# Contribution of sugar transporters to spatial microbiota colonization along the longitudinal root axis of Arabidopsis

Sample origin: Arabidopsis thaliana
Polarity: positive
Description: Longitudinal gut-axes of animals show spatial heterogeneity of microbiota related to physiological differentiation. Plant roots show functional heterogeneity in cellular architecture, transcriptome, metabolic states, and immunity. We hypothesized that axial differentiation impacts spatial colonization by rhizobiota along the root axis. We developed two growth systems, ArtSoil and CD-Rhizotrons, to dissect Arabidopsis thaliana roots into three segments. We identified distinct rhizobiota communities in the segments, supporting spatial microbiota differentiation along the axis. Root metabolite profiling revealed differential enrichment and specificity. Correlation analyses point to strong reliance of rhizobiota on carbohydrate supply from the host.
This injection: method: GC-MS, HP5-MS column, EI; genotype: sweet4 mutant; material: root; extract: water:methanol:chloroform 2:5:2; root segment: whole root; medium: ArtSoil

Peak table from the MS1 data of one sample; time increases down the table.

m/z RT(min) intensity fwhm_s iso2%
89.0 16.96 3.2e3 3 -
217.1 16.97 2.8e4 2 -
103.0 16.97 1.2e4 2 -
364.2 16.97 1.1e4 2 -
394.2 16.97 8.6e3 2 -
189.0 16.97 7.2e3 2 -
393.2 16.97 6.8e3 2 -
365.2 16.97 5.2e3 2 -
395.2 16.97 4.4e3 2 -
277.1 16.97 3.7e3 2 -
170.0 16.97 2.9e3 3 -
332.1 16.97 2.8e3 2 -
306.1 16.97 3.4e3 2 -
357.2 16.99 1.7e4 2 14
71.1 17.05 2.1e4 2 -
99.1 17.05 1.2e4 2 -
98.1 17.05 2.7e4 2 -
81.1 17.05 2.5e4 2 -
134.0 17.05 2.3e4 2 -
143.0 17.05 2.3e4 2 -
171.1 17.05 1.9e4 2 -
67.1 17.05 1.7e4 2 -
72.1 17.05 1.4e4 2 -
84.1 17.05 1.4e4 2 -
85.1 17.05 1.4e4 2 -
105.0 17.05 1.3e4 2 -
109.1 17.05 1.3e4 2 -
61.0 17.05 1.3e4 2 7
215.1 17.05 1.3e4 2 -
188.1 17.05 1.2e4 2 -
89.0 17.05 1.2e4 2 -
112.1 17.05 9.9e3 2 -
135.1 17.05 9.6e3 2 -
173.1 17.05 8.6e3 2 -
199.1 17.05 7.7e3 2 -
93.1 17.05 7.6e3 2 -
154.1 17.05 6.9e3 2 -
174.1 17.05 6.6e3 2 -
157.1 17.05 6.6e3 2 -
96.0 17.05 6.5e3 2 -
